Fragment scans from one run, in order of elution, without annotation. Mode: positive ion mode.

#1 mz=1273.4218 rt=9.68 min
525.1036:37 581.1588:331 582.1621:95 637.2147:999 638.2167:333 639.2187:61

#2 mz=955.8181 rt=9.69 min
393.0296:58 525.1049:95 581.1591:645 582.1613:191 583.1632:41 637.2141:999 638.2161:369 639.2190:69

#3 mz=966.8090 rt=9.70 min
393.0287:66 525.1025:102 526.1066:30 581.1585:626 582.1603:193 583.1625:48 637.2125:999 638.2162:426 639.2194:85 659.1917:965 660.1949:371 661.1976:81

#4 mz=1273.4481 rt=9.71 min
525.1160:40 581.1717:364 582.1738:127 637.2277:999 638.2302:337 639.2325:61

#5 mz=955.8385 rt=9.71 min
336.9820:48 393.0379:72 525.1148:104 526.1182:42 581.1711:605 582.1733:196 583.1754:42 637.2266:999 638.2295:344 639.2318:77

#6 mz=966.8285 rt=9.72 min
336.9807:59 393.0399:49 525.1154:118 526.1181:56 581.1710:715 582.1746:251 582.2578:31 583.1768:51 637.2275:921 637.3013:46 638.2301:322 639.2325:92 659.2055:999 660.2095:360 661.2154:74

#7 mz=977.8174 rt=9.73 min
581.1682:48 582.1786:40 637.2256:150 638.2299:38 659.2060:999 660.2098:423 661.2094:82

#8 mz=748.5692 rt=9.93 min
64.0192:35 123.1141:57 124.9959:61 133.0979:36 157.0955:35 184.0700:999 185.0721:102 209.0665:44 361.2666:154 361.3159:40 362.1180:39 362.2617:36 392.2845:44 475.3543:43 604.5226:52 605.5323:120 606.5341:39 748.5655:129

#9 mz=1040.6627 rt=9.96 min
122.1036:153 128.0365:144 184.0703:400 211.2016:155 252.2653:277 264.2646:999 265.2688:197 272.2639:146 428.2971:144 445.2834:165 506.4860:213 507.4901:206 518.4863:809 519.4924:286 536.4979:793 537.5039:652 836.1794:158 860.6074:199

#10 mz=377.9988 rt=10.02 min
117.0414:113 124.9968:236 137.1146:115 137.1355:120 146.9805:117 153.0003:96 163.9875:100 184.0726:999 184.8864:102 188.2013:102 190.0246:104 222.0539:128 223.0800:104 225.1571:102 236.2368:202 260.2306:133 264.2628:210 270.0126:217

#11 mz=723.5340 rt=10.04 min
79.1099:106 92.8934:116 111.0766:103 133.1038:99 146.9799:343 159.0791:106 184.0720:999 185.0736:135 205.1553:100 282.2780:175 286.2677:163 310.2741:106 540.4722:908 541.4757:412 558.4979:168 664.4570:659 665.4600:405 723.5381:238

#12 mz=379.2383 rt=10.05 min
115.9662:167 124.9970:249 175.1476:103 184.0719:999 208.0266:120 210.0067:120 211.9961:106 219.0491:108 236.2319:115 236.9788:111 237.1698:109 260.2405:164 264.0720:112 264.2676:305 270.0094:112 295.2061:102 297.1869:112 316.1667:114

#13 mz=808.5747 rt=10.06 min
146.9796:300 184.0718:999 185.0729:40 603.5281:46 604.5295:43 625.5107:189 626.5115:75 749.5016:104 750.5043:46 808.5717:115

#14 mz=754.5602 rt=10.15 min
117.0665:99 129.0511:116 146.9785:247 159.1116:96 184.0709:999 197.0499:91 203.1729:146 241.1983:92 307.2940:158 361.2671:339 362.2682:143 363.2819:399 364.2845:250 365.2833:108 392.2857:238 551.4924:105 560.4799:116 611.5333:106

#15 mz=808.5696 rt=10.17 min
146.9788:999 164.9890:31 184.0699:676 465.2329:48 541.3760:30 603.5226:274 604.5302:112 625.5059:690 626.5101:304 627.5119:103 749.4969:577 750.4982:240 751.5015:82 808.5696:772

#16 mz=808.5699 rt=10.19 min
95.0841:32 146.9792:999 184.0699:662 185.0735:40 465.2334:42 469.2601:34 603.5242:252 604.5277:121 605.5319:40 625.5062:539 626.5086:254 627.5150:83 749.4969:523 750.5004:250 751.5051:87 808.5699:791

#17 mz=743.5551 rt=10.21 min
146.9787:461 184.0691:821 279.2601:103 341.2949:91 538.5112:82 560.4913:999 561.5017:350 562.5009:91 603.5293:128 605.5427:215 681.4720:388 682.4701:287 684.4789:440 685.4898:183 686.4899:93 740.5476:217 741.5508:124 743.5529:444

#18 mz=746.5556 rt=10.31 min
135.1099:30 184.0695:999 185.0694:61 186.0779:34 265.2429:42 339.2860:33 577.5115:50 603.5235:56 604.5192:42 605.5356:225 606.5398:118 607.5421:40 744.5698:41

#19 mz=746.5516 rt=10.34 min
121.0976:47 184.0694:999 185.0757:58 186.0745:52 265.2449:51 267.2612:101 308.2895:35 339.2831:58 340.2809:31 528.4710:35 564.9551:32 603.5210:100 605.5380:353 606.5365:104 607.5471:57

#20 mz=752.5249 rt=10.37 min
97.0586:120 105.0601:116 119.0791:125 121.0946:113 124.9950:112 135.1133:106 184.0655:999 185.0676:231 186.0696:102 264.2575:97 294.3011:226 307.2882:112 361.2573:510 362.2625:197 363.2714:334 364.2785:221 389.2856:202 392.2727:263

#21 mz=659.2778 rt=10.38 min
140.0550:13 165.0326:14 174.0368:13 184.0146:13 184.0619:14 203.9945:13 282.2670:16 291.2065:20 297.1247:13 297.2241:20 320.1080:14 336.3224:15 354.1654:19 391.1740:18 441.6951:13 586.4659:13 655.0858:16 659.2776:999

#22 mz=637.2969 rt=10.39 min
143.0798:157 147.1080:145 165.0190:564 173.0216:127 184.0598:114 229.0837:268 241.0482:143 264.2514:141 297.1093:401 298.1191:131 353.1639:999 354.1679:241 525.1843:183 526.1785:205 581.2401:449 582.2013:108 582.2503:111 637.2967:561

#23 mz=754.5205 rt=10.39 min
95.0962:117 105.0623:94 121.0897:119 131.0810:126 133.0908:100 177.1051:93 184.0602:999 308.2782:104 330.2538:88 347.8215:95 361.2493:449 362.2482:183 363.2645:603 365.2748:157 389.2767:159 392.2681:301 611.4967:129 613.5219:106

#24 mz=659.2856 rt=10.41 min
166.0222:13 184.0612:17 184.0945:13 185.0694:31 193.0745:16 197.9942:13 261.2048:18 271.2717:13 279.1791:14 286.0829:14 298.1083:13 358.2333:14 387.1773:15 391.1377:17 406.3069:13 618.3093:15 639.3226:16 659.2853:999

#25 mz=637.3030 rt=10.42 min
107.1059:162 108.0915:174 138.0480:215 165.0221:593 168.0569:184 173.0227:174 174.0385:164 183.0362:164 203.1712:164 264.2539:218 297.1060:375 353.1688:999 393.0624:198 525.1414:164 547.5099:162 581.2403:367 583.2379:162 637.3055:637

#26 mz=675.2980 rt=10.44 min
125.9751:12 184.0668:91 195.1347:14 311.1256:17 367.1882:26 371.2525:12 381.3005:12 389.1696:15 407.1844:25 464.3532:13 561.8549:13 590.3017:13 601.2228:15 619.2350:19 643.2761:23 644.2705:12 656.3080:15 675.2964:999

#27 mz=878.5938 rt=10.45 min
184.0677:315 230.1351:52 252.2614:160 264.2600:999 265.2626:337 272.2481:72 282.2694:153 283.2727:85 506.4770:160 518.4775:294 519.4787:175 520.4882:64 536.4858:487 537.4902:165 538.4916:94 689.6332:50 690.6428:67 860.5833:53

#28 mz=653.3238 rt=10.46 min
161.0319:49 184.0700:47 215.1331:34 255.0726:73 281.1214:59 293.1282:34 311.1373:97 337.1829:69 353.1812:46 367.1964:101 368.2026:38 369.1971:32 385.2017:50 447.1632:74 541.1996:32 597.2595:191 598.2599:56 653.3253:999

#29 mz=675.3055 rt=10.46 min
161.0300:17 184.0696:161 185.0705:19 281.1263:15 283.1396:19 303.0237:17 313.2693:20 320.0986:17 367.1933:25 368.7293:20 394.2450:15 407.1921:24 619.2406:27 645.2883:16 655.3189:26 659.7555:16 673.3246:19 675.3060:999

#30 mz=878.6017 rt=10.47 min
146.9782:156 184.0695:679 185.0739:136 247.2345:152 252.2638:285 264.2638:999 265.2675:438 282.2718:361 283.9932:165 304.0904:150 305.9728:200 305.9998:133 506.4830:343 518.4822:662 519.4874:229 536.4918:987 537.4921:330 860.5866:191

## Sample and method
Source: Homo sapiens
Mass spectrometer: maXis
Material: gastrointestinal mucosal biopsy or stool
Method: organic extract, maXis
Title: Human dataset
